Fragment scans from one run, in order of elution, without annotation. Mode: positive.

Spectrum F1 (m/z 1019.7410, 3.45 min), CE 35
above 30% of base peak | 131.9479	197.0659	243.9167	245.1566	263.9333	321.1434	376.9882	392.4511	602.3309	659.6227	737.0699

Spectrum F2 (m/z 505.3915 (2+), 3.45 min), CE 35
above 30% of base peak | 133.0860	173.4592	177.1123	221.1387
5-30% | 117.0910	155.0992	199.1253	283.1751	341.3429	362.2238	362.7246	503.3079	547.3333	591.3606

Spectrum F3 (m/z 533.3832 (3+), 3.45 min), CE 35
above 30% of base peak | 533.3824
5-30% | 173.4619
below 5% | 133.0859	177.1124	195.0993	251.1261	278.2201	304.0009	339.2910	516.3630	521.5714	565.3749	1225.6499	1550.6846

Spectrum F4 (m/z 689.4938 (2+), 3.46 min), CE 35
above 30% of base peak | 691.5153
5-30% | 173.4638

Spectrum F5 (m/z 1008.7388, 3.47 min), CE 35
above 30% of base peak | 119.0079	187.2178	355.1548	357.4220	553.8336	586.5266

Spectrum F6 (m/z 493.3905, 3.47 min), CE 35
above 30% of base peak | 89.0596	109.1013	493.3895
5-30% | 133.0863	215.9008	220.2528	224.7740	288.9234	350.2626	378.8433	487.0122

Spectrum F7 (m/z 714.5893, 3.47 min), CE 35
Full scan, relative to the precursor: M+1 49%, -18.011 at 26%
above 30% of base peak | 97.1018	125.0967	133.0864	135.1687	189.1134	227.1301	339.2924	380.8256	415.2360	493.3949	509.3870	533.4271	633.5161	679.4828

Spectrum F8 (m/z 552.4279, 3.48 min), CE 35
above 30% of base peak | 89.0597	104.1073	124.0808	133.0859	177.1124	184.0733	304.9136	361.2598	526.1873
5-30% | 83.0814	145.9632	249.2937	294.1285

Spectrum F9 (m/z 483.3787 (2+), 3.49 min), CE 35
above 30% of base peak | 133.0860	173.4617	177.1124	340.2101	466.3834
5-30% | 134.0893	199.1257	221.1386	283.1756	284.1789	340.7124	459.2812	503.3083	547.3339

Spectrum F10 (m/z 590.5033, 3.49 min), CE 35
above 30% of base peak | 467.3743
5-30% | 122.8647	145.0013	175.1761	179.8442	217.8904	225.0691	229.1440	319.3387	325.6689	342.3793	345.9998	516.5510

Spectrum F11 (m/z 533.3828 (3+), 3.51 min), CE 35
above 30% of base peak | 533.3824
5-30% | 173.4629
below 5% | 133.0859	173.4536	195.0996	199.1259	234.7843	251.1262	375.9627	406.0022	516.3629	708.0295	1110.3438	1268.6228

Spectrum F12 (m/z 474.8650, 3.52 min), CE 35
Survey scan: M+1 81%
above 30% of base peak | 87.0432	95.0597	115.9540	130.0435	133.0360	137.8340	145.0864	247.9333	260.2111	298.8492	356.1938

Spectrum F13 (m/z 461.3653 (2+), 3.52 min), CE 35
above 30% of base peak | 133.0860	147.3546	173.4587	177.1121	318.1961
5-30% | 147.3459	147.3650	147.3752	147.3844	221.1385	387.1035	406.3275	443.3530	524.7320

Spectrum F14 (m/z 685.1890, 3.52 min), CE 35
above 30% of base peak | 81.0700	83.0856	89.0598	91.0574	95.0856	107.0858	133.0858	140.0286	227.1276	285.0104	359.0293	385.2227	429.0895	479.3744

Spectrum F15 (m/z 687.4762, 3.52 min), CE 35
above 30% of base peak | 89.0598	133.0863	494.3938	687.4783
5-30% | 87.0438	104.0187	213.1201	340.2927	437.0677	493.3917	534.4260	616.5024

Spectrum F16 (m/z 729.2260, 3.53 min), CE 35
above 30% of base peak | 89.0603	96.8772	133.0870	209.8771	218.2310	230.8611	386.7823	400.1517	461.1487	484.6954

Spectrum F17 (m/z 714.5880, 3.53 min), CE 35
above 30% of base peak | 81.0705	89.0602	133.0868	253.1457	339.2931	423.2403	457.4892	483.3705	497.8162	509.3853	533.4247	630.4813	679.4814	687.6526

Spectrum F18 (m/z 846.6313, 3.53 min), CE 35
above 30% of base peak | 95.0858	95.8860	99.1034	107.9464	184.0738	260.0597	277.7022	507.0950	618.8845	770.9979

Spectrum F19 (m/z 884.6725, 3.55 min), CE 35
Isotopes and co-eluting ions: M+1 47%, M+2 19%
above 30% of base peak | 227.2010
5-30% | 884.6695

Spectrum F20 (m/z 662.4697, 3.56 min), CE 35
above 30% of base peak | 89.0597	119.9283	130.8733	134.9736	166.1447	184.8443	210.2664	261.0114	309.0282	393.7684	569.4106	662.4676

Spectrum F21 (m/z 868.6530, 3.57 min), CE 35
above 30% of base peak | 98.9434	109.0077	131.9178	162.0048	172.1523	181.1225	184.2066	189.0423	213.1349	227.1278	260.7547	451.8470	484.2045	794.0764

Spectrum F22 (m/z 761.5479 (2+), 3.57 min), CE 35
above 30% of base peak | 173.4607
5-30% | 133.0861	155.8857	157.1844	165.0974	197.8237	233.1074	249.6815	548.3377	613.2684	1008.6489	1184.7468

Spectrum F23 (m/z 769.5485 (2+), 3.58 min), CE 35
above 30% of base peak | 133.0860	173.4632	177.1124
5-30% | 147.3528	147.3622	147.3728	199.1255	221.1389	265.1654	341.3420	761.5317	769.5463	1213.8683	1301.9078

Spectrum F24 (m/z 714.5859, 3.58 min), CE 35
above 30% of base peak | 174.0482	225.9897	226.0041	259.1714	509.3035	660.9808

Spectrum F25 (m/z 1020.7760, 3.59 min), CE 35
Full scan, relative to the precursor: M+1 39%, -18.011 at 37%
above 30% of base peak | 117.9100	118.1146	162.2028	180.9785	267.1602	338.0960	847.8692

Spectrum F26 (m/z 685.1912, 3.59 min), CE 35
above 30% of base peak | 89.0596	95.0508	117.9360	133.0859	171.1809	177.1118	298.0462	357.0970	359.0270	385.2235	429.0913	457.2307	667.5375

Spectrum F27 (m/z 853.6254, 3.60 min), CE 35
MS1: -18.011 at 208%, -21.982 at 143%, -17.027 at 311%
above 30% of base peak | 118.0601	189.8421	192.9962	270.2020	299.0617	397.7003	400.2297	659.6935

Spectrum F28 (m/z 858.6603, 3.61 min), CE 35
above 30% of base peak | 117.0905	125.0963	127.0311	133.0861	134.0013	177.1127	184.0733	227.1279	238.7964	250.7144	399.2381	531.4338	630.9877	702.7125

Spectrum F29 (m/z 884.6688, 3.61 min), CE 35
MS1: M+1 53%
above 30% of base peak | 227.2010
5-30% | 884.6691

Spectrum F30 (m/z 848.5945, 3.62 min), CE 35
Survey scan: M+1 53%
above 30% of base peak | 95.0857	97.9512	167.0821	183.1975	207.8538	218.8586	239.0362	304.1755	507.3640	712.7285	758.9670

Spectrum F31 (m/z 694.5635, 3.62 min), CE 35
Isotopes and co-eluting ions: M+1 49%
above 30% of base peak | 143.0472	234.0862	403.6924	430.3083	463.3178	613.4850	631.4962	692.6819

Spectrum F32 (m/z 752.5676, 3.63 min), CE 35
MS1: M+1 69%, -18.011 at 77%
above 30% of base peak | 89.0597	133.0859	133.8250	177.1120	180.8022	227.2014	251.2214	286.8282	402.0396	426.7591	457.0188	457.0589	468.2460	618.5813

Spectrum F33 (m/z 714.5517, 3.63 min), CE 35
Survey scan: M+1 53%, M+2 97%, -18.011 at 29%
above 30% of base peak | 115.0027	146.9448	173.8967	185.9299	190.1536	251.9026	272.9023	341.3062	493.3927	679.4804

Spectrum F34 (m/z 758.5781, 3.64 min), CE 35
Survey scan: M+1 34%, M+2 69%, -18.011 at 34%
above 30% of base peak | 89.0597	109.1012	120.8727	124.8642	125.0065	204.2162	252.9035	259.8581	283.2637	320.7514	424.2709	435.1318	482.4534	493.3927

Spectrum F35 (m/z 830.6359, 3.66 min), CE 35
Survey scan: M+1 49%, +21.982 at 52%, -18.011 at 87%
above 30% of base peak | 107.0855	180.7862	227.1290	233.8466	309.2784	399.2392	435.3785	439.2719	483.3667	511.0331	722.5807	725.7985	735.6921
5-30% | 112.0559

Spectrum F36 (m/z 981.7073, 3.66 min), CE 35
above 30% of base peak | 821.3502	981.7028
5-30% | 105.0452	110.1285	134.9585	143.0772	147.0867	192.8228	311.6707	332.8027	921.8145

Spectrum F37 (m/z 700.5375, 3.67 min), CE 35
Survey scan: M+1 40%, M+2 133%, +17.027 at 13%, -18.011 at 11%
above 30% of base peak | 85.1014	87.0446	89.0604	109.1018	133.0870	177.1136	189.1140	227.1287	228.1325	339.2926	364.0146	493.3929	665.4982	700.5406

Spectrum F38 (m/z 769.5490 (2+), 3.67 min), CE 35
above 30% of base peak | 133.0860	173.4576	177.1123	221.1387
5-30% | 173.4666	199.1256	309.1909	341.3423	385.3693	761.0337	769.5469	960.6022	1212.8802	1300.9270

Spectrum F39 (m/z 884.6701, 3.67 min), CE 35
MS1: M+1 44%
above 30% of base peak | 227.2010
5-30% | 884.6687

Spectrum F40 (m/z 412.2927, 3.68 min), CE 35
above 30% of base peak | 87.0441	111.9639	158.9372	167.8195	212.2381	299.3651
5-30% | 190.8300

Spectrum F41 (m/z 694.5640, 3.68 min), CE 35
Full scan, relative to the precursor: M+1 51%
above 30% of base peak | 89.0599	99.9211	172.1602	188.1232	212.8847	273.2920	275.2015	316.2035	387.6580	452.2339	476.0404	523.4431	613.4827	631.4957

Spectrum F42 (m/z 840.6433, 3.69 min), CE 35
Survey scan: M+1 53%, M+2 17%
above 30% of base peak | 227.2010
5-30% | 840.6443

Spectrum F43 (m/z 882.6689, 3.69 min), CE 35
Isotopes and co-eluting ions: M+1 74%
above 30% of base peak | 92.0809	94.8736	102.1238	105.0771	109.1012	119.0773	127.9188	265.1610	271.0791	295.7537	538.7147	817.1094

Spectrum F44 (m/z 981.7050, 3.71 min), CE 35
above 30% of base peak | 723.6149	981.7014
5-30% | 114.9569	115.8550	156.8185	165.2139	170.8316	212.1131	505.6644	517.5687

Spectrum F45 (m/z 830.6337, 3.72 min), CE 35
above 30% of base peak | 130.0046	147.9114	184.0748	216.0572	217.9372	239.7414	241.2701	315.2127	625.0461

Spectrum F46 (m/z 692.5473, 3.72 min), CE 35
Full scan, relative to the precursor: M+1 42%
above 30% of base peak | 89.0597	131.9136	184.0734	293.2118	301.3373	303.2702	372.0865	532.5972	629.4812

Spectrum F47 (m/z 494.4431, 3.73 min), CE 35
above 30% of base peak | 71.0855	85.1014	87.0052	89.0598	103.0753	242.2282	283.2629	298.1885

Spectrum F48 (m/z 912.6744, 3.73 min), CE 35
above 30% of base peak | 113.1529	113.9166	144.8299	148.1207	166.8745	250.0934	286.2503	309.1023	364.6520	416.8264	452.1197	565.8652	792.9846	829.0225

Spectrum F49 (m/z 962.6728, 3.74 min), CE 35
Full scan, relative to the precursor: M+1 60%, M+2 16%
above 30% of base peak | 133.0860	155.8632	164.1163	177.1122	336.0843	358.2621	761.7401	925.5692	947.6870
5-30% | 117.0910	124.0659	161.0960

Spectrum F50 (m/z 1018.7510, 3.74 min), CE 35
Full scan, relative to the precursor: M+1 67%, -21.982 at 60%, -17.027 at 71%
above 30% of base peak | 109.1009	117.0088	122.1382	179.2200	235.7469	614.2125

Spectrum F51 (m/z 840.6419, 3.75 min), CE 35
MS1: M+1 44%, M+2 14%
above 30% of base peak | 227.2010
5-30% | 840.6437

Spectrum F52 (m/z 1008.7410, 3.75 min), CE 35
above 30% of base peak | 99.1217	102.9804	116.0658	127.8497	136.0604	138.0645	167.8928	218.0540	243.8165	293.2119	310.8772	373.1205	884.9871

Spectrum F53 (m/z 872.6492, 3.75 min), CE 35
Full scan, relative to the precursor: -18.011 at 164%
above 30% of base peak | 95.0856	114.1566	144.1216	156.1380	227.1284	275.3202	278.7467	287.7924	290.0518	320.7249	539.8203	682.9117	704.7971
5-30% | 104.0308

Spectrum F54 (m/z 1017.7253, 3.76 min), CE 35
above 30% of base peak | 1017.7146
5-30% | 151.1924	356.6767	359.7856	376.9770	401.3464	410.1135	546.7921	561.6404	784.2813	802.5605	929.6337	977.5154	999.7074

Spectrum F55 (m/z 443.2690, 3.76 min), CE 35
above 30% of base peak | 323.2263	341.2371	443.2654
5-30% | 103.8967	117.0908	228.0926	275.1087	314.7380	319.1815	359.2481

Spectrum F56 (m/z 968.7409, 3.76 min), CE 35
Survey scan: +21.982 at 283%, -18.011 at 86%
above 30% of base peak | 120.0126	120.1243	133.0860	137.9958	156.8293	162.1782	197.9250	219.9348	222.1314	249.9570	269.2370	277.2191	527.0948	692.4456

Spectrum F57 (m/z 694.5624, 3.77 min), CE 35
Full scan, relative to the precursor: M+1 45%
above 30% of base peak | 89.0599	95.0856	101.8790	109.1013	129.1257	159.8694	171.1208	275.2012	293.2114	491.3735	531.4052	558.4105	613.4818

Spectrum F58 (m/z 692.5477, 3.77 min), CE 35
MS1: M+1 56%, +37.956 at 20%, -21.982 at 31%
above 30% of base peak | 184.0736
5-30% | 139.1613	293.2115	316.2990	337.2760	355.3560	435.2328	528.2259	530.3250	618.6904	629.4782	673.6018	688.3113

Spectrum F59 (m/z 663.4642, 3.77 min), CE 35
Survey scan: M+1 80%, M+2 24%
above 30% of base peak | 663.4701
5-30% | 383.1427	495.2680
below 5% | 140.0938	225.8847	247.1721	265.8160	270.7647	327.0794	331.2414	351.2155	439.2057	551.3305	607.3945

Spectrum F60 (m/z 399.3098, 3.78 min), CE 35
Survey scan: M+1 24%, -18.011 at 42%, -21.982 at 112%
above 30% of base peak | 399.3091
below 5% | 63.9227	71.0852	72.0847	103.8618	105.0313	135.8637	178.9234	296.2965	376.0864

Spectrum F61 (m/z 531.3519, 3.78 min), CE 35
above 30% of base peak | 531.3506
5-30% | 102.1041	280.0483	363.1648
below 5% | 157.8912

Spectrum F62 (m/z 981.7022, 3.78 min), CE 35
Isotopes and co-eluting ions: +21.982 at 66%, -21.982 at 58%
above 30% of base peak | 981.6992
5-30% | 99.9607	109.1015	114.9226	179.1960	197.8221	417.0984	581.6678	615.5001	657.1915	963.6981

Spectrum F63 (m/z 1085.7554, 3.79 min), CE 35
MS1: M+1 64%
above 30% of base peak | 1085.7543
below 5% | 133.8618	134.0607	309.1488	354.0642	551.4512	570.8051

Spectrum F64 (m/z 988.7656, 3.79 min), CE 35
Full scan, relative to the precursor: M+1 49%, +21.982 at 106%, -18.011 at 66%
above 30% of base peak | 109.1013	405.0456	467.3736	490.4258	505.3513	507.4063	589.4803	591.2000	609.3374	635.1226	733.3951	793.8102	830.3226	922.1934

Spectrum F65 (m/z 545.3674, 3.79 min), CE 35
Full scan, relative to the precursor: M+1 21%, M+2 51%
above 30% of base peak | 545.3670
below 5% | 248.9335	386.2847	390.0346	438.7184	528.3165

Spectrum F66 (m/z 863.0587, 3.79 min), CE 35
above 30% of base peak | 863.0574
5-30% | 133.0862	184.0733	311.6711	530.7439	531.3658	571.3630	722.6080	733.0601
below 5% | 95.0856	98.8947	129.0435	164.0480	186.0809

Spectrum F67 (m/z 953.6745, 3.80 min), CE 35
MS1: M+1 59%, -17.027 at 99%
above 30% of base peak | 953.6746
below 5% | 140.1262	142.1188	179.9263	207.8247	236.0152	276.2117	295.3343	389.2784	513.6101	542.3188	561.1033	729.5256	819.7628

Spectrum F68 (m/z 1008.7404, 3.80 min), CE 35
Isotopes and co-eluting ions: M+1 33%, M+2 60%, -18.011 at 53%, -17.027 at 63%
above 30% of base peak | 105.0697	109.1012	121.8693	163.0762	169.1374	222.2806	256.9639	429.4151	480.9741	580.8615	669.7789	851.0620	922.6170

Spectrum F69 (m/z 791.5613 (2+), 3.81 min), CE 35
above 30% of base peak | 793.5577
5-30% | 147.3533	147.3632	173.4565	173.4662
below 5% | 147.3433	147.3744	147.3824	184.0732	577.3732	820.6774	1447.7295	1476.8845	1551.0226

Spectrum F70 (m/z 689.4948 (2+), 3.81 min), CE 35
above 30% of base peak | 691.5115
5-30% | 173.4633	184.0735	353.2300	691.4597
below 5% | 173.4543	190.8346	242.7532	293.9156	519.3650	575.3939	595.3479	1018.5222

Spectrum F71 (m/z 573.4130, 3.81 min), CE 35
above 30% of base peak | 573.4151
5-30% | 80.8887	89.0599	101.0005	133.0860	205.8701	232.1286	233.0773	386.9218

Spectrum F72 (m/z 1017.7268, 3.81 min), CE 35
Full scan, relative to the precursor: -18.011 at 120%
above 30% of base peak | 1017.7158
5-30% | 164.9779	434.1715	843.5883	872.7649	885.9800	895.3839	929.6296	937.1199

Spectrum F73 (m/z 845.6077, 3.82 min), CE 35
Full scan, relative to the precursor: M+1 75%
above 30% of base peak | 845.6090
5-30% | 184.0736	353.2318	673.5053
below 5% | 93.9587	177.9436	208.8025	284.0969	387.0410	515.3707	563.3589	643.2458	647.4866	718.3026

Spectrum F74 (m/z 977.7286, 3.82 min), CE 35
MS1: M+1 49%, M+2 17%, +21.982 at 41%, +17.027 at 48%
above 30% of base peak | 977.7296
5-30% | 353.2313	647.4884	721.4897
below 5% | 100.9629	108.1023	109.1012	236.2328	299.2271	388.9276	388.9586	496.1678	693.6793

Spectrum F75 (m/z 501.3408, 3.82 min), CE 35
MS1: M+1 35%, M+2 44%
above 30% of base peak | 501.3411
below 5% | 75.0209	155.9045	215.9148	319.1374	443.3348	454.6865

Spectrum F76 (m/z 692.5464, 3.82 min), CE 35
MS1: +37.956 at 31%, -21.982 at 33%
above 30% of base peak | 122.1544	184.0735
5-30% | 97.0237	219.8857	337.2765

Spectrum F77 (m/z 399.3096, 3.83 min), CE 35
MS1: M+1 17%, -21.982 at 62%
above 30% of base peak | 399.3089
below 5% | 101.0594	105.9527	109.9183	111.0441	129.0547	318.8456

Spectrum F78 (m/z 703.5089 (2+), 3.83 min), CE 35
above 30% of base peak | 705.5258
5-30% | 173.4543	173.4639	423.2746	533.3812	705.4760
below 5% | 133.0860	225.2630	367.2463	395.2773	464.1844	561.3747	587.3928	617.4872

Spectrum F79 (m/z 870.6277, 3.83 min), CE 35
above 30% of base peak | 95.0856	131.0653	166.1137	167.9239	171.7903	227.1279	249.7277	264.0752	292.7285	397.4360	409.6991	456.1467	493.3900	509.3857

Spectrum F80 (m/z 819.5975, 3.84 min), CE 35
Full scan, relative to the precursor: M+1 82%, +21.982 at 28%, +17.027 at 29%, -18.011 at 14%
above 30% of base peak | 819.5989
5-30% | 353.2316	563.3579	647.4888
below 5% | 89.0599	91.0650	91.0682	109.1011	133.0861	184.0737	363.0728	369.0197	467.3761	489.3576

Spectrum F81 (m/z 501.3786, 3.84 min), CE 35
above 30% of base peak | 501.3781
5-30% | 319.1371	443.3359
below 5% | 136.0764	179.1616	228.7821	285.2386	306.0443

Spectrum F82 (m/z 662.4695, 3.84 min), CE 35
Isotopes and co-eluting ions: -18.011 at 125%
above 30% of base peak | 662.4703
5-30% | 89.0597	202.0916	257.1342	313.7964	354.2884	490.3589

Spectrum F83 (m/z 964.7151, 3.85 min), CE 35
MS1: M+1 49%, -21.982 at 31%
above 30% of base peak | 133.0861	133.8677	134.9577	135.0806	145.0623	150.9175	162.1779	171.1569	183.8624	278.9165	361.8207	371.3533	438.8736	759.2639

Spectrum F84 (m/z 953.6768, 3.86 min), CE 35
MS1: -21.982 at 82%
above 30% of base peak | 953.6741
5-30% | 389.3891
below 5% | 102.9571	133.0861	149.9209	203.2530	204.9849	226.9998	277.7252	288.2315	308.9440

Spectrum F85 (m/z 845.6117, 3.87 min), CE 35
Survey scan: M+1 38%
above 30% of base peak | 845.6130
5-30% | 353.2315	563.3575	673.5043
below 5% | 93.9555	93.9590	109.1013	138.0367	184.0736	192.1987	256.8129	515.3732	722.4386	757.4870

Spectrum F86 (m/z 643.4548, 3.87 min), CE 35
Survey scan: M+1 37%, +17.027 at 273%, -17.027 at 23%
above 30% of base peak | 643.4570
5-30% | 89.0599	120.9488	133.0865	177.1134	227.1281	228.1322	314.0984	369.2299	369.8702	590.4888	597.4148	606.8650	625.4445

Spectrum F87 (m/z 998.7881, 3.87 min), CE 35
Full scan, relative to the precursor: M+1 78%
above 30% of base peak | 109.1014	200.2290	203.8208	256.0243	383.2482	395.1701	470.3491	493.3898	494.3942	533.4224	578.3028	616.5055	671.4860	788.9222

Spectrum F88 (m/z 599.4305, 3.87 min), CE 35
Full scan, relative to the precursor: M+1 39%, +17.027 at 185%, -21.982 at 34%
above 30% of base peak | 599.4300
5-30% | 89.0597	103.0388	133.0860	152.0404	164.0536	191.0710	261.1462	267.9782	294.3186	550.9849

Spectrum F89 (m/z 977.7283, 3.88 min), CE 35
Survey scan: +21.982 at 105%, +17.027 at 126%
above 30% of base peak | 977.7302
5-30% | 647.4897	721.4900
below 5% | 98.9173	109.1011	115.9174	116.9590	128.9654	206.0095	213.8099	340.9595	353.2309	884.9772

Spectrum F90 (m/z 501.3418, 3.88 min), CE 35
above 30% of base peak | 501.3412
below 5% | 99.8548	106.1274	122.1601	159.8507	175.8518	218.2638	319.1362	325.3152	418.1202	443.3358

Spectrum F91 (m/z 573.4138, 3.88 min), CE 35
above 30% of base peak | 233.0764	573.4164
5-30% | 89.0600	111.0918	157.1082	211.1223	243.1140	246.2707	257.7164	274.8268	324.0863

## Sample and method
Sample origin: Homo sapiens
Mass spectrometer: Obitrap ID-X Tribrid
Run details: decomposition stage: Fresh; time: 2-10 days (fresh, pre-placement); material: tibial bone; clinical group: deceased body donor; method: reversed-phase C18, positive ESI, lipidomics
Project: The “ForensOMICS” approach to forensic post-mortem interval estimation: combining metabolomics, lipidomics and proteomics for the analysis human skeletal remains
